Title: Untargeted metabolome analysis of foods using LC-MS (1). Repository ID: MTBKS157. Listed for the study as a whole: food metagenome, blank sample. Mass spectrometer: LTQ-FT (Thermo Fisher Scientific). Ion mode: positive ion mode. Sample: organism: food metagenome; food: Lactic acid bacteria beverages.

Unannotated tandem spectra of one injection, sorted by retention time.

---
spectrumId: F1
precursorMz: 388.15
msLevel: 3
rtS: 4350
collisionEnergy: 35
moz: [99.606, 119.461, 234.270, 265.993, 281.227, 313.766, 329.968, 370.386]
i: [31, 19, 35, 69, 100, 21, 28, 17]

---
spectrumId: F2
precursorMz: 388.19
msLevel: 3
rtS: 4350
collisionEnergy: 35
moz: [119.904, 240.785, 246.097, 263.340]
i: [49, 60, 100, 70]

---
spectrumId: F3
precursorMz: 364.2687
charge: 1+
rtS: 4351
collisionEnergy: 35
moz: [110.962, 122.987, 126.939, 135.177, 138.915, 147.009, 163.154, 165.104, 175.104, 183.180, 185.107, 191.054, 203.134, 210.975, 234.990, 255.976, 257.074, 273.324, 275.187, 295.164, 304.336, 305.142, 323.291, 329.083, 333.244, 346.250, 347.363, 355.288]
i: [8, 3, 4, 9, 10, 5, 3, 7, 8, 11, 6, 4, 9, 6, 15, 7, 4, 4, 4, 17, 4, 13, 3, 17, 7, 100, 29, 13]

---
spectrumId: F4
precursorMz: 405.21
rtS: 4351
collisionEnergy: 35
moz: [137.083, 155.054, 231.189, 315.118, 330.190, 337.157, 338.398, 339.970, 355.255, 356.259, 374.038, 375.190, 387.374, 388.135]
i: [3, 2, 4, 3, 2, 10, 22, 1, 13, 38, 7, 2, 21, 100]

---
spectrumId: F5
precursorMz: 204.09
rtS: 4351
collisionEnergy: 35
moz: [83.977, 84.967, 95.910, 97.025, 113.860, 125.943, 126.940, 137.951, 143.990, 145.026, 150.002, 155.948, 162.074, 167.960, 174.028, 185.964]
i: [3, 2, 10, 2, 48, 49, 4, 24, 100, 11, 7, 22, 5, 84, 2, 54]

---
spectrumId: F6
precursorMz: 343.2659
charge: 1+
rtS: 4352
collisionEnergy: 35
moz: [175.120, 240.292, 271.119, 296.987, 303.756, 307.284, 312.173, 325.234, 326.195]
i: [1, 3, 1, 2, 2, 4, 1, 100, 1]

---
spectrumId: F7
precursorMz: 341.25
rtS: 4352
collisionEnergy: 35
moz: [120.954, 157.180, 172.967, 175.188, 225.089, 247.234, 305.095, 323.266]
i: [2, 1, 1, 1, 3, 1, 4, 100]

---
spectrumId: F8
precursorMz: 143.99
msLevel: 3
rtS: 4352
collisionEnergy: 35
moz: [126.006]
i: [100]

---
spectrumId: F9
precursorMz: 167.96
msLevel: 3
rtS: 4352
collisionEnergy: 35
moz: [80.106, 108.071, 109.930, 125.975, 126.923, 137.752, 150.070]
i: [3, 7, 40, 100, 30, 26, 59]

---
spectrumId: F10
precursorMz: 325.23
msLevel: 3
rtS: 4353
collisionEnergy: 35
moz: [94.975, 109.014, 115.055, 129.034, 142.882, 145.232, 148.962, 151.221, 155.218, 156.079, 156.892, 171.101, 180.821, 183.063, 186.980, 193.428, 204.910, 211.186, 223.145, 242.951, 247.325, 249.303, 251.023, 255.292, 282.813, 289.345, 307.316]
i: [5, 12, 5, 10, 5, 6, 4, 2, 4, 9, 2, 22, 3, 3, 4, 4, 2, 6, 4, 9, 5, 6, 3, 5, 3, 12, 100]

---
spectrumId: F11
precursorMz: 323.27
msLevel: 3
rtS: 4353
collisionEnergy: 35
moz: [109.128, 121.059, 122.972, 128.933, 148.953, 150.921, 161.071, 165.135, 168.984, 183.173, 185.024, 197.165, 201.340, 203.195, 209.333, 211.072, 227.457, 242.046, 243.019, 245.183, 247.261, 267.043, 279.250, 283.129, 287.230, 294.713, 303.309, 305.327]
i: [16, 5, 7, 8, 17, 9, 6, 6, 23, 12, 8, 20, 6, 5, 6, 10, 9, 7, 8, 31, 38, 5, 5, 5, 16, 14, 9, 100]

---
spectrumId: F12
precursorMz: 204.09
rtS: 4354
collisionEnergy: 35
moz: [83.981, 84.893, 95.896, 96.932, 97.885, 108.944, 110.147, 113.892, 125.985, 126.873, 137.996, 144.010, 144.981, 149.995, 156.103, 162.031, 167.930, 173.910, 186.132, 186.969]
i: [3, 2, 26, 5, 2, 1, 3, 44, 58, 8, 30, 90, 6, 12, 21, 5, 100, 2, 46, 1]

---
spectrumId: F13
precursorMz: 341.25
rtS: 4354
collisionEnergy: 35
moz: [107.031, 108.941, 120.905, 151.142, 158.798, 179.052, 183.135, 197.150, 206.976, 215.265, 247.202, 257.083, 265.168, 295.302, 299.365, 300.035, 303.315, 304.987, 323.337]
i: [2, 1, 2, 1, 1, 1, 1, 2, 1, 3, 3, 1, 1, 2, 3, 2, 1, 2, 100]

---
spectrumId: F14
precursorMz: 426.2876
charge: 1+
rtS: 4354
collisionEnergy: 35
moz: [172.837, 182.910, 184.986, 191.197, 227.204, 251.095, 263.322, 277.222, 282.185, 295.313, 300.119, 312.097, 318.683, 326.922, 332.082, 334.699, 363.388, 364.414, 366.384, 379.163, 381.119, 390.333, 391.358, 395.287, 408.115, 408.757, 409.439, 417.288]
i: [14, 15, 14, 20, 23, 24, 33, 42, 46, 15, 19, 14, 15, 14, 25, 15, 18, 30, 31, 42, 16, 53, 20, 38, 100, 25, 28, 43]

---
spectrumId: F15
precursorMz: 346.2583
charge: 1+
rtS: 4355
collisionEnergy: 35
moz: [138.886, 151.195, 155.104, 161.185, 184.984, 193.197, 195.083, 209.078, 219.035, 223.114, 235.241, 241.233, 250.271, 267.147, 268.864, 275.263, 279.222, 289.162, 293.285, 297.197, 299.088, 304.056, 304.963, 310.998, 315.120, 328.173, 329.223, 337.702]
i: [7, 9, 7, 6, 11, 10, 7, 7, 6, 6, 18, 19, 9, 7, 10, 29, 13, 11, 30, 21, 10, 6, 13, 25, 20, 100, 24, 8]

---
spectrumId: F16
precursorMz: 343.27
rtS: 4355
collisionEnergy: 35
moz: [169.167, 247.130, 307.303, 313.234, 325.256, 326.188, 328.121]
i: [1, 1, 4, 1, 100, 2, 1]

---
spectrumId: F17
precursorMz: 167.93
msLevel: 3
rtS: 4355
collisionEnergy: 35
moz: [107.914, 108.861, 109.940, 122.120, 125.914, 127.084, 137.980, 150.001]
i: [34, 10, 13, 7, 100, 23, 8, 80]

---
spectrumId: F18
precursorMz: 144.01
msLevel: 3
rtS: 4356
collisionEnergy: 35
moz: [115.758, 126.082]
i: [1, 100]

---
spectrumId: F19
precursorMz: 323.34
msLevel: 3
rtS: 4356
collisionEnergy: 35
moz: [118.983, 135.546, 137.264, 145.296, 149.253, 151.064, 160.885, 163.063, 169.142, 171.127, 179.143, 183.055, 197.216, 203.064, 211.140, 214.925, 223.177, 241.230, 247.428, 251.476, 252.937, 261.102, 265.417, 281.399, 293.042, 295.072, 299.381, 305.292]
i: [12, 10, 4, 5, 18, 13, 5, 12, 12, 11, 7, 8, 13, 8, 5, 9, 22, 9, 43, 8, 5, 10, 13, 21, 9, 25, 5, 100]

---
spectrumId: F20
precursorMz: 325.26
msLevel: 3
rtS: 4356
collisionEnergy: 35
moz: [94.890, 128.982, 131.025, 142.946, 149.060, 151.036, 155.012, 156.762, 158.927, 169.008, 171.247, 181.240, 186.908, 189.138, 195.019, 196.999, 199.208, 201.245, 210.971, 243.157, 247.067, 249.572, 263.237, 265.509, 279.233, 289.299, 307.163, 307.763]
i: [3, 2, 5, 6, 3, 3, 2, 3, 4, 6, 6, 2, 2, 2, 4, 4, 2, 2, 13, 2, 21, 2, 2, 4, 14, 2, 100, 2]

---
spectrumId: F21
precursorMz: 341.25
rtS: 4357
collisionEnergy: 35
moz: [120.951, 123.103, 135.086, 146.966, 149.149, 169.138, 173.007, 187.187, 211.040, 216.913, 223.239, 231.150, 245.300, 247.243, 251.134, 253.087, 295.166, 297.026, 305.248, 313.116, 323.232]
i: [1, 1, 2, 1, 2, 1, 2, 2, 3, 2, 1, 3, 4, 5, 2, 2, 1, 2, 1, 2, 100]

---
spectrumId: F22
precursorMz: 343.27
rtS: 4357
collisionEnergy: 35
moz: [149.137, 173.185, 176.974, 240.871, 247.302, 264.984, 268.805, 273.327, 283.170, 287.206, 294.175, 297.276, 302.019, 307.192, 308.146, 325.239]
i: [1, 1, 2, 2, 4, 2, 2, 1, 1, 2, 2, 3, 1, 8, 1, 100]

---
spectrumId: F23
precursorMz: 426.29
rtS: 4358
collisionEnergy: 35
moz: [161.138, 182.823, 189.128, 237.174, 257.182, 267.291, 277.253, 280.754, 291.316, 294.053, 297.025, 311.956, 332.167, 350.190, 351.827, 357.271, 367.268, 377.093, 380.021, 384.963, 391.195, 394.905, 396.129, 408.300, 417.007]
i: [11, 17, 16, 9, 7, 9, 36, 10, 19, 15, 25, 13, 13, 16, 6, 24, 7, 37, 34, 77, 47, 13, 48, 100, 8]

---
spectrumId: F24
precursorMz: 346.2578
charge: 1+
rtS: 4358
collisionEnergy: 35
moz: [108.887, 122.957, 160.895, 167.166, 172.923, 182.813, 185.116, 197.213, 218.009, 223.175, 230.182, 235.184, 241.268, 245.739, 253.117, 266.891, 275.124, 279.345, 282.782, 292.240, 293.105, 296.955, 310.073, 311.083, 314.187, 318.287, 328.262, 329.054]
i: [9, 10, 10, 14, 13, 8, 6, 25, 6, 11, 7, 20, 34, 13, 25, 16, 46, 33, 7, 16, 9, 100, 28, 28, 6, 25, 20, 66]

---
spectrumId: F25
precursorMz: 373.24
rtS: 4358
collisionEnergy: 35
moz: [156.976, 187.081, 200.089, 219.215, 230.079, 243.058, 256.300, 257.203, 259.112, 279.304, 281.227, 283.182, 287.242, 292.223, 305.374, 309.322, 312.182, 313.221, 325.200, 336.065, 337.289, 340.214, 342.149, 343.258, 345.244, 350.244, 355.299, 358.243]
i: [4, 3, 4, 3, 3, 6, 4, 3, 7, 7, 10, 21, 3, 5, 4, 4, 11, 6, 3, 4, 8, 6, 4, 5, 5, 5, 100, 8]

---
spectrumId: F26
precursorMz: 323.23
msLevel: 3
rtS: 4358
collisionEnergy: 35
moz: [94.993, 105.172, 107.058, 109.044, 119.123, 122.981, 149.182, 151.053, 155.068, 165.084, 168.991, 183.145, 193.216, 199.248, 203.157, 220.750, 239.395, 241.201, 244.993, 245.617, 247.096, 253.152, 255.108, 276.952, 281.317, 295.250, 305.304, 307.382]
i: [7, 11, 7, 20, 14, 6, 19, 8, 11, 4, 37, 11, 8, 17, 6, 10, 5, 5, 12, 22, 36, 13, 10, 26, 17, 21, 100, 9]

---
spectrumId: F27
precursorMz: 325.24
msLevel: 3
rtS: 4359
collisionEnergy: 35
moz: [95.077, 120.906, 125.266, 131.184, 135.071, 136.865, 144.864, 149.338, 167.031, 173.123, 175.080, 179.202, 183.032, 195.185, 197.126, 207.549, 211.239, 215.058, 225.060, 229.105, 243.238, 247.241, 255.320, 283.326, 289.334, 303.067, 305.722, 307.273]
i: [3, 4, 4, 13, 3, 11, 15, 9, 4, 7, 3, 5, 8, 4, 7, 3, 12, 8, 3, 7, 8, 53, 5, 4, 3, 5, 3, 100]

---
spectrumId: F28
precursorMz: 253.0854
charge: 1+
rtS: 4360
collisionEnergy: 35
moz: [97.036, 104.901, 105.994, 122.981, 151.034, 152.070, 157.078, 165.984, 168.995, 175.036, 177.054, 177.994, 181.948, 183.126, 185.222, 189.155, 197.164, 198.876, 207.236, 209.060, 217.065, 225.060, 226.140, 228.913, 235.159, 238.038, 239.160, 244.156]
i: [5, 3, 3, 3, 100, 14, 6, 4, 7, 2, 12, 2, 8, 2, 4, 5, 10, 8, 8, 5, 35, 27, 5, 6, 84, 28, 11, 3]

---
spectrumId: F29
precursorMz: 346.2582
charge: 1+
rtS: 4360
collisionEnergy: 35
moz: [112.961, 137.025, 147.078, 169.090, 181.229, 199.128, 203.165, 211.108, 223.060, 233.184, 237.040, 241.239, 244.749, 251.104, 253.209, 257.259, 263.178, 275.147, 279.251, 282.928, 293.180, 295.003, 297.142, 305.142, 310.946, 315.246, 328.125, 328.993]
i: [14, 28, 12, 27, 23, 17, 27, 18, 33, 22, 41, 56, 37, 13, 15, 14, 13, 89, 25, 17, 39, 30, 20, 30, 50, 53, 81, 100]

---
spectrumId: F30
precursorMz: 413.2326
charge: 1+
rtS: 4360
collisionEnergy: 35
moz: [174.896, 213.097, 220.861, 223.088, 227.044, 241.188, 243.173, 254.276, 255.203, 256.324, 265.197, 269.155, 271.241, 279.122, 283.088, 285.200, 291.213, 301.183, 313.355, 323.209, 324.254, 325.281, 339.117, 355.203, 367.381, 377.314, 395.293, 403.911]
i: [4, 5, 6, 9, 7, 20, 7, 4, 20, 6, 12, 6, 4, 5, 5, 12, 14, 9, 25, 11, 7, 24, 9, 19, 5, 6, 100, 6]
